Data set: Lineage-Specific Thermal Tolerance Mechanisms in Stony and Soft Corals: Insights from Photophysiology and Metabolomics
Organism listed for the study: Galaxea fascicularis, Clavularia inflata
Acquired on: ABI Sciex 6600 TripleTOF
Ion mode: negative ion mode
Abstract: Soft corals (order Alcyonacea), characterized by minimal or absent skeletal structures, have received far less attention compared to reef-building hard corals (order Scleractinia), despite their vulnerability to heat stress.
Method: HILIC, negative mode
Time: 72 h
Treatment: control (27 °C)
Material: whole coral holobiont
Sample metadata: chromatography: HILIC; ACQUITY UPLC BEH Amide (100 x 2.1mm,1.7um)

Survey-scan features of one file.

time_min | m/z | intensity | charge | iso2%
0.45 | 369.154 | 6.3e3 | - | -
0.45 | 375.118 | 6.0e3 | - | -
0.46 | 310.177 | 2.5e4 | - | -
0.46 | 306.071 | 2.4e4 | - | -
0.46 | 423.011 | 2.2e4 | 1 | -
0.46 | 316.738 | 1.9e4 | - | -
0.46 | 647.182 | 1.6e4 | - | -
0.46 | 175.050 | 1.5e4 | - | -
0.46 | 350.134 | 1.1e4 | - | -
0.46 | 318.736 | 8.1e3 | - | -
0.46 | 215.837 | 7.1e3 | - | -
0.46 | 199.880 | 6.4e3 | - | -
0.46 | 252.052 | 4.6e3 | - | -
0.46 | 917.519 | 4.6e3 | - | -
0.47 | 811.277 | 3.7e4 | 1 | -
0.47 | 288.087 | 2.8e4 | - | -
0.47 | 320.045 | 2.6e4 | - | -
0.47 | 397.225 | 2.5e4 | - | -
0.47 | 275.103 | 2.4e4 | - | -
0.47 | 151.999 | 2.3e4 | - | -
0.47 | 504.160 | 2.3e4 | - | -
0.47 | 139.040 | 2.1e4 | - | -
0.47 | 162.056 | 2.1e4 | - | -
0.47 | 413.134 | 2.1e4 | - | -
0.47 | 388.113 | 1.8e4 | - | -
0.47 | 333.060 | 1.7e4 | - | -
0.47 | 261.087 | 1.5e4 | - | -
0.47 | 585.454 | 1.5e4 | - | -
0.47 | 417.207 | 1.5e4 | - | -
0.47 | 98.024 | 1.4e4 | - | -
0.47 | 334.102 | 1.3e4 | - | -
0.47 | 318.065 | 1.2e4 | - | -
0.47 | 131.061 | 9.5e3 | - | -
0.47 | 797.261 | 8.6e3 | - | -
0.47 | 588.145 | 8.5e3 | - | -
0.47 | 165.530 | 8.3e3 | - | -
0.47 | 226.829 | 7.7e3 | - | -
0.47 | 114.936 | 7.2e3 | - | -
0.47 | 92.998 | 6.3e3 | - | -
0.47 | 206.044 | 6.1e3 | - | -
0.48 | 277.084 | 3.1e4 | - | -
0.48 | 150.055 | 2.9e4 | - | -
0.48 | 240.000 | 2.6e4 | - | -
0.48 | 441.249 | 2.4e4 | - | -
0.48 | 431.075 | 2.0e4 | - | -
0.48 | 306.028 | 2.0e4 | - | -
0.48 | 555.405 | 1.9e4 | - | -
0.48 | 317.044 | 1.4e4 | - | -
0.48 | 308.124 | 1.2e4 | - | -
0.48 | 383.073 | 1.1e4 | - | -
0.48 | 187.051 | 1.1e4 | - | -
0.48 | 355.113 | 9.5e3 | - | -
0.48 | 481.295 | 8.4e3 | - | -
0.48 | 387.130 | 7.7e3 | - | -
0.48 | 282.061 | 6.7e3 | - | -
0.49 | 217.097 | 4.0e4 | - | -
0.49 | 405.095 | 3.9e4 | - | -
0.49 | 411.103 | 2.1e4 | - | -
0.49 | 301.080 | 1.2e4 | - | -
0.49 | 116.929 | 1.1e4 | - | -
0.49 | 453.149 | 9.4e3 | - | -
0.50 | 261.061 | 3.8e4 | - | -
0.50 | 136.040 | 3.4e4 | - | -
0.50 | 174.030 | 3.2e4 | - | -
0.50 | 533.113 | 2.8e4 | - | -
0.50 | 230.065 | 2.7e4 | - | -
0.50 | 600.149 | 2.6e4 | - | -
0.50 | 322.138 | 2.5e4 | - | -
0.50 | 428.238 | 2.4e4 | - | -
0.50 | 129.055 | 2.4e4 | - | -
0.50 | 339.162 | 2.1e4 | - | -
0.50 | 197.092 | 1.8e4 | - | -
0.50 | 447.185 | 1.5e4 | - | -
0.50 | 575.188 | 1.1e4 | - | -
0.50 | 270.063 | 1.1e4 | - | -
0.50 | 325.096 | 6.7e3 | - | -
0.51 | 688.244 | 4.0e4 | 1 | -
0.51 | 477.118 | 3.8e4 | - | -
0.51 | 231.045 | 3.1e4 | - | -
0.51 | 200.055 | 3.1e4 | - | -
0.51 | 108.009 | 3.0e4 | - | -
0.51 | 421.230 | 2.6e4 | - | -
0.51 | 164.035 | 2.5e4 | - | -
0.51 | 366.129 | 2.4e4 | - | -
0.51 | 330.144 | 2.3e4 | - | -
0.51 | 203.045 | 2.2e4 | - | -
0.51 | 336.116 | 1.0e4 | - | -
0.52 | 230.092 | 3.7e4 | - | -
0.52 | 436.235 | 3.6e4 | - | -
0.52 | 801.293 | 2.6e4 | - | -
0.52 | 250.072 | 2.6e4 | - | -
0.52 | 204.041 | 2.5e4 | - | -
0.52 | 356.098 | 1.8e4 | - | -
0.54 | 322.108 | 3.7e4 | - | -
0.54 | 165.066 | 3.5e4 | - | -
0.54 | 628.460 | 3.5e4 | - | -
0.54 | 600.429 | 3.3e4 | - | -
0.54 | 280.060 | 3.1e4 | - | -
0.54 | 292.084 | 1.4e4 | - | -
0.55 | 255.098 | 3.4e4 | - | -
0.55 | 191.996 | 3.1e4 | - | -
0.55 | 298.092 | 3.0e4 | - | -
0.56 | 499.155 | 3.4e4 | - | -
0.56 | 274.002 | 9.8e3 | - | -
0.57 | 126.987 | 3.9e4 | - | -
0.57 | 720.508 | 3.1e4 | - | -
0.57 | 728.248 | 2.5e4 | - | -
0.57 | 164.951 | 2.3e4 | - | -
0.58 | 290.114 | 4.0e4 | - | -
0.58 | 478.144 | 3.3e4 | - | -
0.58 | 690.493 | 3.2e4 | - | -
0.58 | 307.057 | 2.9e4 | - | -
0.58 | 291.098 | 2.5e4 | - | -
0.59 | 621.203 | 3.6e4 | - | -
0.59 | 192.030 | 3.4e4 | - | -
0.59 | 741.273 | 3.2e4 | - | -
0.59 | 731.255 | 2.3e4 | - | -
0.59 | 293.142 | 2.1e4 | - | -
0.59 | 194.996 | 1.7e4 | - | -
0.60 | 290.085 | 4.0e4 | - | -
0.60 | 282.063 | 3.7e4 | - | -
0.60 | 452.130 | 3.7e4 | - | -
0.60 | 551.161 | 3.6e4 | - | -
0.60 | 238.036 | 3.3e4 | - | -
0.60 | 139.040 | 3.0e4 | - | -
0.61 | 208.061 | 2.5e4 | - | -
0.62 | 292.128 | 2.6e4 | - | -
0.64 | 230.066 | 3.8e4 | - | -
0.64 | 222.040 | 3.4e4 | - | -
0.64 | 667.206 | 3.2e4 | - | -
0.64 | 165.066 | 2.9e4 | - | -
0.64 | 396.138 | 2.8e4 | - | -
0.64 | 258.096 | 2.7e4 | - | -
0.66 | 930.607 | 1.9e4 | - | -
0.67 | 850.593 | 3.6e4 | 1 | -
0.67 | 545.292 | 2.2e4 | - | -
0.67 | 485.274 | 2.0e4 | 1 | -
0.67 | 549.324 | 1.4e4 | - | -
0.67 | 209.021 | 6.4e3 | - | -
0.68 | 579.228 | 3.4e4 | 1 | -
0.68 | 840.576 | 3.1e4 | 1 | -
0.68 | 864.573 | 3.0e4 | - | -
0.68 | 866.586 | 3.0e4 | 1 | -
0.68 | 842.588 | 2.6e4 | 1 | -
0.68 | 280.263 | 2.5e4 | - | -
0.68 | 991.562 | 2.5e4 | 1 | -
0.68 | 253.092 | 2.2e4 | - | -
0.68 | 1018.576 | 2.2e4 | - | -
0.68 | 955.541 | 1.7e4 | - | -
0.68 | 671.511 | 1.6e4 | - | -
0.68 | 97.029 | 1.6e4 | - | -
0.68 | 487.289 | 1.4e4 | - | -
0.68 | 911.573 | 1.4e4 | - | -
0.68 | 869.605 | 1.4e4 | - | -
0.68 | 591.211 | 1.3e4 | - | -
0.68 | 913.581 | 1.0e4 | - | -
0.68 | 896.635 | 8.1e3 | - | -
0.68 | 522.151 | 8.1e3 | - | -
0.68 | 878.606 | 8.0e3 | - | -
0.68 | 439.151 | 7.8e3 | - | -
0.68 | 506.152 | 7.4e3 | - | -
0.68 | 115.040 | 7.4e3 | - | -
0.68 | 110.024 | 4.6e3 | - | -
0.69 | 464.312 | 3.1e4 | 1 | -
0.69 | 857.608 | 2.8e4 | - | -
0.69 | 800.550 | 2.4e4 | - | -
0.69 | 808.627 | 2.2e4 | 1 | -
0.69 | 726.547 | 2.2e4 | 1 | -
0.69 | 798.563 | 2.1e4 | 1 | -
0.69 | 782.613 | 2.1e4 | 1 | -
0.69 | 814.554 | 2.1e4 | - | -
0.69 | 838.566 | 2.0e4 | 1 | -
0.69 | 844.599 | 1.9e4 | 1 | -
0.69 | 796.626 | 1.9e4 | 1 | -
0.69 | 794.592 | 1.8e4 | - | -
0.69 | 780.587 | 1.8e4 | - | -
0.69 | 816.570 | 1.7e4 | 1 | -
0.69 | 491.320 | 1.7e4 | - | -
0.69 | 804.556 | 1.6e4 | 1 | -
0.69 | 818.584 | 1.6e4 | 1 | -
0.69 | 424.134 | 1.6e4 | - | -
0.69 | 834.579 | 1.5e4 | - | -
0.69 | 846.613 | 1.5e4 | 1 | -
0.69 | 764.547 | 1.4e4 | - | -
0.69 | 754.572 | 1.3e4 | - | -
0.69 | 791.565 | 1.2e4 | - | -
0.69 | 681.486 | 1.2e4 | - | -
0.69 | 910.609 | 1.2e4 | - | -
0.69 | 776.561 | 1.2e4 | 1 | -
0.69 | 621.269 | 1.2e4 | - | -
0.69 | 523.254 | 1.1e4 | - | -
0.69 | 707.498 | 1.1e4 | - | -
0.69 | 796.550 | 1.1e4 | - | -
0.69 | 806.576 | 1.0e4 | - | -
0.69 | 525.270 | 9.2e3 | - | -
0.69 | 779.570 | 9.0e3 | - | -
0.69 | 908.597 | 9.0e3 | - | -
0.69 | 774.530 | 8.8e3 | - | -
0.69 | 744.481 | 8.5e3 | - | -
0.69 | 873.638 | 7.7e3 | - | -
